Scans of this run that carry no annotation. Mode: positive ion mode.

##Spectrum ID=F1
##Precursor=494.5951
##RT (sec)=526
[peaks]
m=109.1034 h=47, m=197.1257 h=40, m=203.1044 h=36, m=213.1191 h=47, m=219.2071 h=37, m=226.9585 h=37,
m=285.0746 h=40, m=288.9242 h=100, m=295.9579 h=35, m=314.0969 h=41, m=315.8945 h=36, m=340.9488 h=40,
m=357.1378 h=38, m=371.2528 h=63, m=389.2474 h=38, m=394.3717 h=36, m=407.3190 h=50, m=414.3692 h=41,
m=419.3081 h=56, m=452.3199 h=39, m=458.0724 h=39, m=476.2079 h=41

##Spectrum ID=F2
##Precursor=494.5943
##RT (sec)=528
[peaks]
m=155.1102 h=33, m=167.0306 h=34, m=188.1095 h=52, m=197.1396 h=36, m=220.1184 h=35, m=229.1578 h=39,
m=235.1301 h=35, m=276.1549 h=35, m=284.1581 h=34, m=288.9217 h=100, m=319.1780 h=41, m=357.1641 h=34,
m=357.2844 h=41, m=405.3014 h=41, m=419.3174 h=73, m=449.2466 h=44, m=460.2853 h=34, m=465.1286 h=64,
m=480.7432 h=39, m=491.2889 h=44, m=492.3642 h=34, m=492.5485 h=71

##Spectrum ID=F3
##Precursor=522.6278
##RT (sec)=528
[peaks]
m=155.1099 h=100, m=173.1340 h=85, m=210.1116 h=83, m=211.0703 h=93, m=237.1237 h=83, m=243.2792 h=80,
m=245.0234 h=85, m=270.3149 h=83, m=363.6843 h=87, m=364.1512 h=85, m=378.2009 h=100, m=419.2848 h=98,
m=424.2171 h=80, m=483.1152 h=98, m=503.4079 h=80, m=504.1583 h=85, m=518.2036 h=80, m=520.3713 h=78,
m=520.5725 h=85

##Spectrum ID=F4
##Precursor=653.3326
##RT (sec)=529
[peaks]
m=234.1911 h=25, m=286.1068 h=25, m=295.9713 h=26, m=339.2894 h=37, m=446.9020 h=25, m=472.2469 h=25,
m=501.2329 h=38, m=529.2214 h=24, m=534.2247 h=33, m=542.6976 h=25, m=560.2248 h=25, m=561.2467 h=39,
m=563.2559 h=30, m=574.2415 h=31, m=589.2551 h=32, m=617.2675 h=29, m=633.2728 h=59, m=634.2694 h=56,
m=635.2893 h=100, m=636.2918 h=31, m=637.3004 h=25, m=651.2826 h=77

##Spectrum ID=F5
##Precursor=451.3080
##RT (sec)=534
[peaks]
m=166.0959 h=93, m=173.1577 h=63, m=195.0972 h=67, m=199.0274 h=89, m=217.1938 h=64, m=281.2476 h=59,
m=294.1772 h=64, m=314.7746 h=68, m=339.2902 h=63, m=340.8976 h=59, m=342.2610 h=64, m=343.2271 h=64,
m=374.2798 h=63, m=379.0995 h=61, m=381.2995 h=69, m=385.2028 h=61, m=399.3588 h=57, m=411.3048 h=57,
m=434.2724 h=63, m=448.3340 h=64, m=449.2781 h=76, m=449.3224 h=100

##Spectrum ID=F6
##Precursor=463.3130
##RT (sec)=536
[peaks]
m=125.0952 h=64, m=147.0061 h=67, m=153.0725 h=76, m=199.1509 h=69, m=219.1336 h=72, m=225.8862 h=66,
m=226.9565 h=69, m=227.1770 h=69, m=237.1147 h=66, m=242.2903 h=76, m=247.2370 h=84, m=248.7756 h=100,
m=270.3145 h=72, m=275.1607 h=86, m=289.2798 h=64, m=309.1863 h=66, m=316.8008 h=69, m=317.2578 h=72,
m=350.1331 h=76, m=352.2139 h=74, m=407.2028 h=64, m=461.3493 h=74

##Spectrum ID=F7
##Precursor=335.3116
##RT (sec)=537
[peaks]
m=64.0113 h=60, m=113.0588 h=46, m=148.9694 h=57, m=188.0169 h=49, m=198.1133 h=58, m=222.1130 h=48,
m=227.1381 h=48, m=241.0747 h=49, m=244.2332 h=48, m=245.0860 h=62, m=249.1870 h=61, m=265.9638 h=76,
m=294.2388 h=62, m=294.7339 h=52, m=303.2307 h=84, m=317.2071 h=58, m=325.2396 h=49, m=331.2219 h=58,
m=332.7068 h=66, m=333.2373 h=100, m=333.3470 h=72, m=333.4004 h=47

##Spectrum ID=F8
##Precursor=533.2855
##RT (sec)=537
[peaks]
m=133.0639 h=13, m=137.0571 h=13, m=221.1739 h=12, m=225.7816 h=16, m=308.9485 h=14, m=335.3033 h=15,
m=418.2957 h=15, m=461.2754 h=15, m=471.2538 h=13, m=472.2330 h=13, m=485.2069 h=14, m=486.6694 h=14,
m=487.2498 h=23, m=493.3426 h=12, m=500.2240 h=17, m=502.2484 h=15, m=503.1971 h=13, m=505.2615 h=15,
m=514.2369 h=19, m=515.2429 h=100, m=516.2473 h=17, m=531.3794 h=14

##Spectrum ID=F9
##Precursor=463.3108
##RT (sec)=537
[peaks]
m=107.0844 h=49, m=124.8906 h=43, m=152.9520 h=55, m=203.8738 h=42, m=206.9968 h=51, m=219.1131 h=69,
m=220.0980 h=63, m=226.9492 h=44, m=242.2780 h=54, m=247.2465 h=56, m=336.2951 h=46, m=355.2304 h=100,
m=355.2604 h=48, m=356.2174 h=57, m=358.2107 h=46, m=381.3191 h=62, m=403.3054 h=54, m=409.4024 h=62,
m=412.6863 h=44, m=414.2157 h=44, m=426.1502 h=46, m=444.3488 h=51

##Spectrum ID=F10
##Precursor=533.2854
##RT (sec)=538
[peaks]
m=130.0508 h=23, m=180.1288 h=25, m=195.1445 h=24, m=222.0684 h=21, m=233.2059 h=23, m=305.2730 h=21,
m=361.0446 h=21, m=404.4810 h=26, m=415.8006 h=21, m=449.2320 h=22, m=460.2281 h=27, m=487.2541 h=33,
m=497.3017 h=22, m=500.2143 h=27, m=505.2630 h=33, m=506.2650 h=23, m=515.2427 h=100, m=516.2521 h=63,
m=517.2534 h=27, m=531.2837 h=24, m=531.3318 h=30, m=531.3828 h=57

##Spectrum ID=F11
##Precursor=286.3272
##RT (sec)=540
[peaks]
m=154.9295 h=13, m=182.8954 h=12, m=220.9312 h=10, m=244.2550 h=12, m=267.7581 h=15, m=268.2923 h=20,
m=280.9041 h=12, m=283.2100 h=12, m=284.1349 h=10, m=284.1685 h=10, m=284.2940 h=100

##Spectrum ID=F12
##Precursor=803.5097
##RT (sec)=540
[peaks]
m=163.1192 h=7, m=226.9587 h=6, m=233.0995 h=7, m=242.0612 h=6, m=247.0681 h=6, m=252.9516 h=6,
m=309.2389 h=6, m=369.2959 h=7, m=371.1566 h=6, m=389.7818 h=6, m=407.3234 h=7, m=413.2253 h=100,
m=414.2305 h=32, m=415.2248 h=14, m=447.3024 h=6, m=456.2944 h=6, m=483.2339 h=6, m=487.0821 h=6,
m=503.3683 h=6, m=533.2418 h=6, m=641.1409 h=6, m=722.5359 h=6

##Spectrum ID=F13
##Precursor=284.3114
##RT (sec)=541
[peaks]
m=102.0902 h=100, m=103.8598 h=53, m=111.1183 h=56, m=123.1379 h=55, m=149.1334 h=91, m=172.1748 h=62,
m=185.1594 h=58, m=194.9474 h=56, m=207.0944 h=55, m=213.1660 h=52, m=214.0676 h=53, m=223.8428 h=53,
m=226.1647 h=58, m=233.1910 h=67, m=238.1580 h=64, m=247.2412 h=61, m=265.2553 h=70, m=265.2847 h=73,
m=266.0971 h=59, m=267.1954 h=62, m=268.3048 h=56, m=271.7554 h=65

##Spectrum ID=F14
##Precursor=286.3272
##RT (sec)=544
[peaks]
m=95.0471 h=4, m=117.9581 h=4, m=134.0984 h=4, m=136.1223 h=5, m=168.9807 h=4, m=175.0378 h=4,
m=183.0705 h=4, m=189.1592 h=4, m=194.1369 h=5, m=208.7901 h=4, m=212.1503 h=5, m=220.8663 h=4,
m=220.9344 h=7, m=222.1741 h=6, m=243.2113 h=5, m=248.2489 h=5, m=251.1290 h=4, m=257.1976 h=5,
m=266.1846 h=5, m=268.2957 h=5, m=280.8942 h=5, m=284.2948 h=100

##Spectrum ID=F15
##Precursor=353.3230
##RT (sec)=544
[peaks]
m=99.0597 h=68, m=129.0702 h=69, m=131.0900 h=69, m=145.0993 h=71, m=149.1322 h=87, m=202.9204 h=76,
m=205.1545 h=73, m=211.1921 h=66, m=225.0378 h=82, m=269.1406 h=66, m=291.2225 h=69, m=293.8943 h=84,
m=294.2321 h=74, m=296.3316 h=84, m=313.2199 h=66, m=330.7752 h=68, m=331.1807 h=66, m=331.3110 h=73,
m=337.3471 h=66, m=345.1841 h=76, m=351.2083 h=74, m=351.2792 h=100

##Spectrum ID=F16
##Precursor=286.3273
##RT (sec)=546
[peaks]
m=79.0973 h=7, m=135.0842 h=8, m=139.0116 h=7, m=144.1326 h=7, m=158.9630 h=7, m=167.0387 h=9,
m=187.1912 h=8, m=193.1595 h=7, m=200.2028 h=7, m=215.0207 h=7, m=220.9298 h=8, m=244.2334 h=8,
m=244.2587 h=7, m=253.2178 h=8, m=267.2083 h=8, m=268.2982 h=10, m=269.7744 h=9, m=272.7173 h=8,
m=273.0493 h=7, m=284.1520 h=7, m=284.2942 h=100, m=284.3310 h=26

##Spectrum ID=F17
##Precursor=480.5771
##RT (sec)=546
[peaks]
m=95.0879 h=81, m=99.0340 h=55, m=168.0677 h=94, m=188.0989 h=78, m=195.9934 h=80, m=204.0843 h=69,
m=205.9562 h=58, m=228.2703 h=61, m=229.2725 h=70, m=283.1868 h=64, m=309.1622 h=58, m=322.2325 h=66,
m=415.2089 h=95, m=437.2912 h=59, m=438.2630 h=78, m=438.3090 h=56, m=439.1292 h=100, m=441.7859 h=70,
m=442.1484 h=73, m=455.1309 h=77, m=464.5181 h=62, m=477.4254 h=61

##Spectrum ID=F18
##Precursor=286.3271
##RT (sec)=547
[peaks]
m=110.1035 h=14, m=125.0975 h=14, m=143.0666 h=18, m=156.9871 h=14, m=167.1491 h=14, m=185.1142 h=18,
m=198.0237 h=16, m=207.1858 h=17, m=208.1005 h=17, m=213.1077 h=13, m=216.1512 h=14, m=220.0301 h=14,
m=220.9380 h=16, m=248.2456 h=15, m=254.9113 h=18, m=268.1490 h=15, m=268.1881 h=14, m=268.3047 h=38,
m=269.2972 h=14, m=280.1442 h=14, m=283.0794 h=21, m=284.2944 h=100

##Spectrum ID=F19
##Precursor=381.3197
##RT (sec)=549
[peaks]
m=127.1108 h=59, m=144.0751 h=65, m=145.9438 h=56, m=162.1347 h=66, m=178.1659 h=52, m=185.1304 h=54,
m=193.1206 h=70, m=213.1687 h=59, m=213.7676 h=54, m=226.9642 h=63, m=245.2294 h=57, m=255.1655 h=55,
m=294.3036 h=55, m=302.3666 h=55, m=307.2127 h=63, m=312.2380 h=67, m=322.3501 h=73, m=323.6912 h=57,
m=334.6878 h=65, m=359.7150 h=72, m=364.3568 h=54, m=379.2268 h=100

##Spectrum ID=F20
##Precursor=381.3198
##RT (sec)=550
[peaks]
m=108.9520 h=40, m=109.1000 h=100, m=110.1078 h=42, m=111.1165 h=40, m=128.9505 h=44, m=128.9708 h=43,
m=142.0902 h=45, m=145.1138 h=47, m=161.1331 h=44, m=173.1030 h=41, m=175.1511 h=46, m=195.8069 h=45,
m=197.1457 h=48, m=228.1862 h=41, m=229.2033 h=53, m=271.2046 h=43, m=281.1479 h=48, m=326.2420 h=46,
m=337.1902 h=44, m=346.6869 h=43, m=359.2815 h=45, m=378.7861 h=53

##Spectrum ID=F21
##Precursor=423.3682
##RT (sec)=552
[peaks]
m=131.0856 h=58, m=133.0997 h=60, m=151.1488 h=60, m=154.9942 h=45, m=171.1113 h=48, m=173.1031 h=53,
m=184.8924 h=90, m=187.1492 h=46, m=266.1071 h=41, m=269.2324 h=47, m=288.9239 h=100, m=294.1916 h=46,
m=312.2808 h=59, m=313.1922 h=53, m=353.2912 h=46, m=365.1328 h=42, m=387.1354 h=52, m=388.9817 h=47,
m=402.1322 h=42, m=405.3268 h=50, m=406.3690 h=45, m=406.8987 h=46

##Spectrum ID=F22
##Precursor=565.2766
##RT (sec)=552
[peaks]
m=198.0549 h=25, m=226.9508 h=65, m=249.1153 h=26, m=294.9408 h=30, m=362.9246 h=56, m=395.2114 h=34,
m=420.2325 h=58, m=421.2331 h=45, m=452.2167 h=34, m=454.2261 h=32, m=464.2242 h=31, m=477.2700 h=31,
m=492.2091 h=51, m=493.2632 h=43, m=503.2425 h=100, m=504.2463 h=70, m=506.2262 h=32, m=517.3450 h=33,
m=521.2603 h=64, m=537.2430 h=67, m=562.3389 h=27, m=563.3952 h=47

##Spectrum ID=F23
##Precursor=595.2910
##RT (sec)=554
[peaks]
m=235.1734 h=32, m=242.9230 h=32, m=250.0110 h=31, m=252.8792 h=51, m=263.1265 h=83, m=355.2909 h=35,
m=445.2559 h=40, m=447.1263 h=32, m=457.0774 h=40, m=473.2284 h=49, m=487.2540 h=34, m=494.5550 h=57,
m=501.2315 h=100, m=502.2350 h=62, m=503.2053 h=38, m=523.2087 h=35, m=533.2493 h=79, m=534.2578 h=33,
m=563.7975 h=31, m=577.2510 h=55, m=592.6771 h=35, m=592.8903 h=38

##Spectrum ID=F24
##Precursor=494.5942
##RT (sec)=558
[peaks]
m=135.1211 h=24, m=158.9682 h=23, m=167.0643 h=22, m=220.9402 h=22, m=226.9523 h=57, m=232.1254 h=26,
m=252.2717 h=23, m=266.8667 h=24, m=270.7785 h=26, m=271.1322 h=24, m=288.9183 h=67, m=294.9390 h=25,
m=299.3328 h=27, m=358.1467 h=25, m=362.9204 h=25, m=382.3018 h=24, m=407.3557 h=23, m=455.1263 h=35,
m=455.3091 h=24, m=491.3098 h=29, m=492.3278 h=35, m=492.5474 h=100

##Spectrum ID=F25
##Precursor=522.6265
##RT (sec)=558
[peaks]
m=177.1634 h=29, m=268.3055 h=34, m=270.3154 h=71, m=271.3321 h=30, m=311.1911 h=30, m=320.8585 h=33,
m=324.0744 h=28, m=334.2912 h=35, m=344.1422 h=41, m=351.2513 h=28, m=363.1500 h=28, m=396.3188 h=28,
m=400.7838 h=33, m=419.2935 h=28, m=429.0141 h=30, m=446.8019 h=30, m=458.5628 h=30, m=483.3740 h=30,
m=502.7169 h=38, m=505.2274 h=32, m=507.4976 h=41, m=520.5807 h=100

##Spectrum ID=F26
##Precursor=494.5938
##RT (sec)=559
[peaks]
m=226.9534 h=32, m=242.2442 h=23, m=242.2889 h=27, m=243.2549 h=27, m=247.1622 h=29, m=270.3180 h=25,
m=275.2733 h=22, m=288.9233 h=40, m=295.1648 h=27, m=296.6812 h=25, m=312.0730 h=26, m=317.1129 h=23,
m=362.9417 h=26, m=366.9940 h=25, m=381.2883 h=41, m=396.1923 h=28, m=400.0236 h=27, m=451.8088 h=25,
m=468.4161 h=23, m=473.9881 h=28, m=492.3182 h=26, m=492.5518 h=100

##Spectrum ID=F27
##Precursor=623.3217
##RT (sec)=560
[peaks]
m=263.1309 h=35, m=291.2940 h=33, m=301.1398 h=38, m=362.9569 h=33, m=375.2356 h=41, m=434.2440 h=34,
m=449.2382 h=33, m=485.2245 h=36, m=487.2231 h=33, m=488.9244 h=35, m=509.2433 h=38, m=509.3331 h=37,
m=522.5926 h=35, m=545.2584 h=49, m=546.2467 h=61, m=549.2367 h=33, m=557.0752 h=34, m=563.2751 h=41,
m=605.2722 h=100, m=621.2735 h=37, m=621.3439 h=52, m=621.4196 h=64

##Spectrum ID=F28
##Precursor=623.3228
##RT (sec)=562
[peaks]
m=158.9606 h=53, m=176.1136 h=42, m=221.1415 h=41, m=226.9489 h=52, m=251.1954 h=49, m=261.1186 h=51,
m=263.1212 h=42, m=281.9459 h=46, m=331.6699 h=45, m=370.1993 h=43, m=420.8854 h=48, m=495.3473 h=50,
m=513.2385 h=47, m=528.6298 h=43, m=532.4706 h=49, m=545.2569 h=100, m=546.2697 h=42, m=563.2825 h=50,
m=567.2470 h=44, m=605.2670 h=54, m=619.4286 h=57, m=621.4453 h=51

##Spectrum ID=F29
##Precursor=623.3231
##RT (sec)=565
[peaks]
m=226.9496 h=8, m=407.2204 h=8, m=421.2361 h=15, m=459.2160 h=13, m=476.2205 h=10, m=485.2289 h=13,
m=486.2085 h=10, m=499.2149 h=7, m=503.2387 h=7, m=513.2295 h=7, m=517.2598 h=10, m=531.2427 h=7,
m=535.2693 h=9, m=545.2531 h=100, m=546.2564 h=47, m=547.2617 h=16, m=564.2693 h=15, m=573.2485 h=44,
m=574.2531 h=19, m=605.2756 h=80, m=606.2764 h=28, m=607.2745 h=7

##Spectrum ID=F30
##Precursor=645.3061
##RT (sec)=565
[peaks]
m=143.0429 h=51, m=147.9996 h=51, m=169.9781 h=61, m=232.0831 h=47, m=303.1700 h=53, m=310.2372 h=49,
m=312.9840 h=52, m=339.3346 h=59, m=444.8736 h=51, m=509.2027 h=86, m=521.2008 h=53, m=538.2225 h=69,
m=541.2119 h=75, m=545.2561 h=59, m=573.3007 h=49, m=577.2763 h=54, m=585.2444 h=77, m=585.2930 h=51,
m=586.2469 h=87, m=613.2379 h=77, m=617.3535 h=49, m=627.2499 h=100

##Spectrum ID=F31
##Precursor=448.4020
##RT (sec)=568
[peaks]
m=109.0487 h=39, m=137.0874 h=39, m=166.0875 h=54, m=188.9786 h=35, m=193.1442 h=100, m=210.1119 h=36,
m=225.1303 h=38, m=239.1537 h=44, m=276.2289 h=74, m=277.2396 h=36, m=278.2378 h=62, m=292.2242 h=51,
m=294.2463 h=61, m=306.2473 h=62, m=334.2803 h=36, m=358.7759 h=45, m=381.2955 h=50, m=384.8360 h=38,
m=413.2484 h=42, m=430.3664 h=42, m=431.3635 h=63, m=445.2800 h=37

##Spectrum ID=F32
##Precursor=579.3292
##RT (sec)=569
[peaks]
m=156.9897 h=68, m=187.1095 h=61, m=199.1258 h=73, m=214.1083 h=86, m=274.1926 h=60, m=301.1707 h=61,
m=311.2965 h=64, m=318.1696 h=60, m=319.2246 h=61, m=378.8984 h=77, m=440.3147 h=77, m=443.2466 h=74,
m=452.2444 h=65, m=460.2212 h=95, m=461.2273 h=81, m=464.2306 h=62, m=561.2985 h=100, m=562.2941 h=96,
m=567.0287 h=66, m=576.3738 h=68, m=577.2652 h=84, m=577.4841 h=75

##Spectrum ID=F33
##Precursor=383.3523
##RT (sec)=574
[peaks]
m=93.0692 h=35, m=111.0160 h=31, m=143.0870 h=32, m=157.1017 h=36, m=169.0949 h=34, m=197.1404 h=34,
m=200.1468 h=35, m=202.0459 h=35, m=211.1490 h=35, m=213.1696 h=41, m=225.1653 h=41, m=239.1772 h=46,
m=270.0985 h=31, m=272.2185 h=33, m=285.2538 h=39, m=320.8593 h=34, m=323.2679 h=100, m=329.8970 h=35,
m=345.2291 h=32, m=365.3218 h=89, m=366.3178 h=36, m=381.3021 h=32

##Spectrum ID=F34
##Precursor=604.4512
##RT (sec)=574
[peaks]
m=155.0736 h=100, m=161.0929 h=77, m=167.0929 h=68, m=209.1414 h=68, m=233.1913 h=62, m=235.1341 h=68,
m=238.9851 h=65, m=247.1407 h=67, m=250.0151 h=77, m=256.1493 h=64, m=266.1624 h=82, m=293.1245 h=86,
m=301.1092 h=68, m=307.1681 h=67, m=327.1416 h=67, m=364.9315 h=68, m=424.8871 h=70, m=468.7959 h=65,
m=470.8058 h=83, m=518.9215 h=73, m=539.0209 h=64, m=568.8651 h=70

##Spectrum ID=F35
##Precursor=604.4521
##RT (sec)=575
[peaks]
m=158.9631 h=87, m=159.1136 h=73, m=178.0572 h=93, m=199.0810 h=78, m=201.0455 h=76, m=223.1553 h=80,
m=230.8208 h=76, m=235.1245 h=98, m=262.1711 h=76, m=265.9646 h=69, m=291.1989 h=80, m=319.2213 h=82,
m=372.1545 h=69, m=405.2503 h=96, m=433.2840 h=100, m=451.3480 h=87, m=462.3378 h=73, m=475.3408 h=73,
m=488.8321 h=80, m=542.7269 h=89, m=601.4923 h=87, m=602.3943 h=84

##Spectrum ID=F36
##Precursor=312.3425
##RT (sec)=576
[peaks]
m=115.9611 h=90, m=121.0973 h=84, m=186.1853 h=86, m=243.9444 h=92, m=264.1402 h=78, m=281.1446 h=80,
m=310.3230 h=100

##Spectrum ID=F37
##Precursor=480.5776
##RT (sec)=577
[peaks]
m=168.0652 h=30, m=169.0650 h=61, m=170.0716 h=32, m=223.1346 h=34, m=251.1954 h=35, m=295.1443 h=30,
m=382.3176 h=47, m=383.3218 h=46, m=385.1175 h=31, m=385.2446 h=37, m=397.3141 h=35, m=436.2741 h=30,
m=437.2389 h=32, m=439.3165 h=100, m=440.3860 h=34, m=442.8992 h=37, m=443.3139 h=31, m=445.3986 h=42,
m=457.3327 h=30, m=477.3533 h=32, m=478.3173 h=46, m=478.3565 h=34

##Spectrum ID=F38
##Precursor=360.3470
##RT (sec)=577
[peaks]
m=90.9751 h=40, m=105.0702 h=100, m=122.1015 h=29, m=158.9663 h=21, m=200.2535 h=20, m=226.9501 h=18,
m=269.2485 h=18, m=282.2734 h=17, m=285.2735 h=25, m=358.1337 h=18

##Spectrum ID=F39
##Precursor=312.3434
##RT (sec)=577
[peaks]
m=129.0815 h=96, m=229.1641 h=80, m=234.1431 h=100, m=237.0936 h=73, m=238.1641 h=86, m=261.0415 h=94,
m=270.2784 h=76, m=294.2801 h=82, m=308.8964 h=82, m=310.3194 h=84

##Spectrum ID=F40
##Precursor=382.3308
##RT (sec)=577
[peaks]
m=87.0405 h=44, m=109.1037 h=44, m=145.1018 h=41, m=157.1020 h=53, m=163.1550 h=46, m=171.1112 h=43,
m=175.1405 h=59, m=190.0444 h=69, m=191.1460 h=65, m=193.9347 h=44, m=218.1600 h=58, m=287.7356 h=71,
m=300.2117 h=42, m=307.2270 h=55, m=311.3423 h=44, m=314.8422 h=48, m=343.2350 h=42, m=363.3513 h=49,
m=365.3226 h=100, m=366.3730 h=60, m=367.2992 h=48, m=380.1817 h=51

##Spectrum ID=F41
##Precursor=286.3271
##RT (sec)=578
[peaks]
m=117.9560 h=59, m=154.1234 h=68, m=155.1056 h=55, m=220.9345 h=52, m=231.1021 h=51, m=284.2900 h=100,
m=284.3261 h=82

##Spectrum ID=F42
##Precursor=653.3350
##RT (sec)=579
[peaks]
m=135.0820 h=41, m=226.9460 h=51, m=339.1882 h=42, m=365.2199 h=40, m=408.2200 h=43, m=421.2359 h=100,
m=422.2405 h=57, m=451.2148 h=51, m=465.2250 h=54, m=507.2745 h=78, m=536.2654 h=80, m=537.2477 h=54,
m=549.2762 h=57, m=551.2661 h=50, m=552.2701 h=74, m=562.2534 h=65, m=579.2524 h=80, m=580.2623 h=48,
m=595.2766 h=46, m=609.2868 h=49, m=620.4018 h=47, m=620.9241 h=98

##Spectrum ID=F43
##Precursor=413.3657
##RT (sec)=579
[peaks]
m=95.0860 h=75, m=137.1039 h=58, m=145.0983 h=50, m=157.0954 h=55, m=159.1162 h=96, m=174.1413 h=48,
m=191.1405 h=50, m=210.1467 h=64, m=211.1460 h=64, m=213.1632 h=64, m=231.1717 h=52, m=241.2079 h=55,
m=253.1945 h=88, m=335.3074 h=52, m=352.2108 h=57, m=367.3259 h=51, m=369.3132 h=49, m=371.1628 h=100,
m=377.3162 h=48, m=395.3372 h=87, m=410.4802 h=56, m=411.4724 h=49

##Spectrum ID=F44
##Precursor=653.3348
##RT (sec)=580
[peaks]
m=407.2217 h=51, m=421.2343 h=43, m=422.2459 h=48, m=465.2229 h=100, m=466.2328 h=59, m=502.2381 h=44,
m=503.2468 h=44, m=521.2940 h=76, m=523.3157 h=40, m=549.2875 h=85, m=550.2877 h=53, m=552.2723 h=48,
m=566.2905 h=100, m=567.2841 h=39, m=593.2836 h=57, m=607.2877 h=53, m=608.2922 h=46, m=620.4088 h=59,
m=620.9148 h=38, m=635.2833 h=79, m=636.2877 h=50, m=651.4431 h=46

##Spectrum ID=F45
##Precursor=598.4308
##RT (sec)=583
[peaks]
m=177.1155 h=54, m=284.1280 h=57, m=288.9210 h=57, m=343.1089 h=65, m=361.1010 h=56, m=362.3499 h=69,
m=398.9013 h=54, m=431.2627 h=63, m=437.2504 h=69, m=464.2214 h=69, m=469.1347 h=68, m=485.7782 h=60,
m=507.2863 h=65, m=533.4849 h=57, m=542.2762 h=59, m=549.3098 h=68, m=555.3330 h=69, m=595.3692 h=71,
m=595.9310 h=76, m=596.3040 h=59, m=596.4036 h=100, m=596.6007 h=72

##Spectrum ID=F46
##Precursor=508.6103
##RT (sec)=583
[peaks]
m=151.0725 h=63, m=181.0485 h=49, m=199.1732 h=46, m=205.1171 h=54, m=210.1058 h=54, m=216.9298 h=53,
m=226.9587 h=61, m=227.0869 h=48, m=236.0311 h=56, m=252.8755 h=49, m=256.3012 h=58, m=304.8870 h=52,
m=306.8970 h=100, m=308.8783 h=47, m=361.2674 h=52, m=440.3015 h=48, m=493.2493 h=81, m=493.4393 h=53,
m=493.5720 h=51, m=506.2694 h=48, m=506.3545 h=70, m=506.4038 h=56

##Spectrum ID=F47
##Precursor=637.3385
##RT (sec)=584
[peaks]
m=226.9506 h=40, m=235.1302 h=17, m=362.9240 h=29, m=407.2253 h=29, m=430.9099 h=25, m=460.2215 h=20,
m=473.2267 h=17, m=485.2311 h=18, m=486.2381 h=20, m=499.2151 h=15, m=503.2460 h=17, m=545.2469 h=54,
m=546.2520 h=17, m=549.2819 h=21, m=559.2679 h=100, m=560.2739 h=45, m=577.2755 h=15, m=587.2640 h=34,
m=588.2648 h=16, m=605.2855 h=15, m=619.2893 h=60, m=620.2929 h=34

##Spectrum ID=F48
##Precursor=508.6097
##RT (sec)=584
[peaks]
m=147.0761 h=60, m=270.3135 h=100, m=289.9569 h=59, m=306.8917 h=64, m=342.1789 h=73, m=342.2213 h=54,
m=348.1698 h=59, m=382.8240 h=61, m=388.2196 h=57, m=406.3073 h=69, m=430.9075 h=53, m=434.9194 h=69,
m=465.3669 h=54, m=466.3633 h=56, m=467.8298 h=69, m=471.3052 h=56, m=485.3574 h=60, m=485.8266 h=50,
m=505.3119 h=59, m=505.3790 h=70, m=505.8936 h=51, m=506.5562 h=61

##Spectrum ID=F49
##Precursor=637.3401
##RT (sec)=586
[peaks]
m=422.2463 h=7, m=460.2255 h=7, m=473.2330 h=10, m=477.2248 h=6, m=486.2059 h=7, m=503.2440 h=13,
m=504.2475 h=6, m=513.2263 h=9, m=531.2351 h=6, m=545.2542 h=24, m=546.2576 h=12, m=549.2825 h=12,
m=559.2690 h=100, m=560.2731 h=34, m=561.2733 h=6, m=573.2448 h=10, m=578.2917 h=8, m=587.2638 h=19,
m=588.2692 h=14, m=619.2903 h=62, m=620.2931 h=32, m=621.2955 h=7

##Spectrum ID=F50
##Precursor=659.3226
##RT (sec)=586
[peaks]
m=235.0903 h=36, m=327.1767 h=36, m=443.2253 h=39, m=482.2065 h=45, m=521.1960 h=44, m=526.1935 h=41,
m=537.2268 h=38, m=538.2242 h=33, m=555.2325 h=52, m=585.2507 h=34, m=587.2676 h=53, m=599.2585 h=77,
m=600.2698 h=100, m=601.2604 h=62, m=609.2451 h=38, m=611.2396 h=42, m=619.2852 h=53, m=627.2574 h=47,
m=628.2507 h=48, m=629.2559 h=34, m=641.2683 h=47, m=642.2788 h=72

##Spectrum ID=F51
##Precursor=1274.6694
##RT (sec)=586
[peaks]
m=189.0852 h=4, m=226.9505 h=7, m=227.9635 h=4, m=295.9034 h=5, m=357.2133 h=4, m=362.9299 h=7,
m=559.2691 h=4, m=577.2902 h=4, m=608.2598 h=4, m=619.2314 h=4, m=619.2900 h=16, m=620.2934 h=14,
m=621.2928 h=6, m=637.3007 h=100, m=638.3034 h=49, m=639.3127 h=7, m=640.3046 h=5, m=659.2850 h=8,
m=727.3095 h=5, m=800.4617 h=6, m=982.7512 h=4, m=1080.2417 h=5

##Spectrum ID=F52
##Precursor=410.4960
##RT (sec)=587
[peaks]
m=147.1222 h=42, m=156.1407 h=45, m=177.1662 h=47, m=211.2240 h=53, m=219.2194 h=58, m=247.2405 h=41,
m=281.0411 h=52, m=301.1778 h=66, m=301.2865 h=100, m=319.2958 h=39, m=320.3049 h=41, m=331.3510 h=41,
m=336.3240 h=78, m=337.3347 h=50, m=353.2795 h=46, m=355.3358 h=52, m=372.2888 h=45, m=390.3286 h=55,
m=394.3211 h=41, m=407.2877 h=65, m=408.3261 h=86, m=408.4692 h=40

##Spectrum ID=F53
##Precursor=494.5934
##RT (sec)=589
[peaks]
m=115.0930 h=55, m=157.1122 h=54, m=226.9501 h=95, m=239.2405 h=48, m=242.2835 h=55, m=263.1939 h=49,
m=270.3119 h=70, m=270.3373 h=76, m=288.9222 h=98, m=348.0708 h=58, m=361.4465 h=57, m=362.9260 h=50,
m=364.8022 h=60, m=373.2461 h=60, m=398.9306 h=49, m=427.3146 h=50, m=449.3851 h=56, m=452.2750 h=50,
m=453.8082 h=58, m=477.4219 h=52, m=492.5144 h=73, m=492.5476 h=100

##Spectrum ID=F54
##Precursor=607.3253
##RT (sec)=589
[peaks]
m=238.1062 h=31, m=263.1313 h=40, m=272.1496 h=32, m=287.8373 h=26, m=336.9309 h=27, m=372.2127 h=27,
m=431.1776 h=43, m=447.2226 h=26, m=459.2119 h=31, m=461.2238 h=33, m=462.2299 h=31, m=492.2555 h=27,
m=547.2694 h=100, m=548.2698 h=40, m=561.5327 h=27, m=576.3825 h=27, m=576.8903 h=29, m=579.2751 h=31,
m=592.6198 h=27, m=604.4259 h=54, m=605.3735 h=29, m=605.4420 h=27

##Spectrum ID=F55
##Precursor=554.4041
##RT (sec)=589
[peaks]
m=158.9909 h=58, m=198.0775 h=54, m=200.9471 h=71, m=207.1004 h=67, m=212.0754 h=53, m=225.0711 h=53,
m=231.1932 h=62, m=235.1981 h=53, m=241.1155 h=51, m=331.2212 h=55, m=347.2805 h=61, m=350.8196 h=53,
m=421.1587 h=55, m=521.3177 h=55, m=523.3779 h=54, m=537.4974 h=64, m=543.8966 h=63, m=550.9313 h=76,
m=551.3423 h=61, m=551.8892 h=100, m=552.3530 h=57, m=552.8338 h=62

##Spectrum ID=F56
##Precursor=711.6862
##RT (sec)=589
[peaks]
m=158.9633 h=7, m=193.1017 h=7, m=262.2521 h=5, m=288.9355 h=4, m=292.2938 h=4, m=299.1098 h=4,
m=301.1783 h=5, m=319.2644 h=6, m=364.9885 h=4, m=367.2628 h=6, m=367.3193 h=100, m=368.3197 h=33,
m=369.3239 h=10, m=371.1564 h=6, m=371.2037 h=5, m=422.8755 h=5, m=457.2440 h=6, m=474.4006 h=5,
m=575.4001 h=4, m=583.4662 h=4, m=708.4808 h=6, m=709.4611 h=7

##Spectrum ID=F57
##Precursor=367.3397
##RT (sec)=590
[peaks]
m=93.9197 h=83, m=134.1010 h=83, m=170.9996 h=59, m=172.0916 h=90, m=203.1817 h=100, m=226.9528 h=71,
m=237.1124 h=92, m=241.1927 h=63, m=247.2409 h=68, m=263.2682 h=60, m=305.1835 h=60, m=349.2114 h=86,
m=349.3453 h=65, m=351.3715 h=73, m=365.2737 h=56, m=365.3194 h=59

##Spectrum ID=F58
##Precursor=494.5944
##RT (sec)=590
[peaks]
m=108.0609 h=36, m=133.0661 h=34, m=142.9433 h=33, m=158.9633 h=58, m=163.1477 h=32, m=173.8292 h=36,
m=226.9495 h=100, m=242.2884 h=32, m=245.1895 h=33, m=266.1170 h=32, m=270.3188 h=47, m=279.2465 h=37,
m=288.9271 h=31, m=306.1333 h=32, m=362.9181 h=35, m=426.7061 h=31, m=449.3851 h=31, m=451.3614 h=43,
m=451.4079 h=30, m=462.2701 h=32, m=469.2701 h=40, m=492.5485 h=85

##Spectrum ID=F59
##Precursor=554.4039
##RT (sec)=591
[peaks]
m=188.0993 h=47, m=226.8779 h=57, m=264.1826 h=65, m=268.2703 h=47, m=268.2996 h=51, m=270.2882 h=52,
m=294.9295 h=52, m=326.1562 h=49, m=348.9066 h=52, m=354.8977 h=47, m=405.7799 h=48, m=487.8567 h=56,
m=515.3423 h=49, m=516.2507 h=57, m=519.3175 h=54, m=536.9902 h=59, m=538.4991 h=65, m=551.3419 h=57,
m=552.2866 h=58, m=552.3358 h=53, m=552.3810 h=65, m=552.4299 h=100

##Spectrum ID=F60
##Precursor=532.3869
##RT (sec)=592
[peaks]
m=144.0826 h=53, m=185.0956 h=46, m=226.9492 h=84, m=254.1445 h=62, m=264.0111 h=48, m=359.2140 h=51,
m=367.2766 h=52, m=389.7003 h=44, m=392.8767 h=44, m=402.0684 h=44, m=465.2144 h=87, m=480.2869 h=50,
m=489.1362 h=47, m=489.8301 h=51, m=521.8692 h=45, m=529.3093 h=48, m=529.3812 h=66, m=529.8939 h=82,
m=530.3836 h=100, m=530.4509 h=68, m=530.5283 h=74, m=530.8801 h=47

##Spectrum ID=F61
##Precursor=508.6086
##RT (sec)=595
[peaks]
m=166.0860 h=55, m=212.2462 h=43, m=225.0828 h=46, m=254.1497 h=44, m=255.9293 h=42, m=298.1844 h=59,
m=329.2464 h=56, m=341.2362 h=41, m=372.1709 h=45, m=373.7263 h=43, m=409.3426 h=45, m=427.2524 h=50,
m=439.2051 h=47, m=441.5059 h=42, m=455.3392 h=43, m=463.3136 h=79, m=469.8041 h=44, m=475.2976 h=41,
m=499.8573 h=50, m=500.8988 h=44, m=506.3423 h=100, m=506.5651 h=57

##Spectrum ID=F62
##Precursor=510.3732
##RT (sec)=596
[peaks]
m=158.9958 h=6, m=203.0397 h=4, m=226.9483 h=9, m=237.0814 h=4, m=238.9110 h=4, m=302.2390 h=5,
m=304.8078 h=5, m=306.9034 h=4, m=320.1891 h=6, m=333.1647 h=5, m=336.1643 h=6, m=358.2639 h=5,
m=361.7979 h=5, m=371.1671 h=6, m=371.8054 h=5, m=373.2072 h=6, m=471.8032 h=5, m=485.2182 h=5,
m=489.8182 h=6, m=507.7986 h=5, m=508.3221 h=5, m=508.5810 h=100

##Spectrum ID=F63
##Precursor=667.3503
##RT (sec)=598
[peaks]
m=158.9631 h=50, m=235.1367 h=30, m=307.0945 h=27, m=465.2305 h=60, m=466.2260 h=46, m=476.2501 h=27,
m=492.2235 h=49, m=503.2407 h=60, m=521.2891 h=34, m=522.3011 h=71, m=549.2798 h=74, m=550.2844 h=82,
m=551.2823 h=48, m=566.2842 h=100, m=567.2910 h=73, m=575.2679 h=52, m=593.2677 h=36, m=594.2787 h=39,
m=596.8019 h=29, m=650.2964 h=42, m=664.9393 h=43, m=665.4080 h=39

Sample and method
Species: Cyanobacteria
MS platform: maXis
Preparation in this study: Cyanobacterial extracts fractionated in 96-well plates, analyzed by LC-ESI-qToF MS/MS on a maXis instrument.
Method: LC-ESI-qToF MS/MS, maXis
Project: Cyanobacteria
Repository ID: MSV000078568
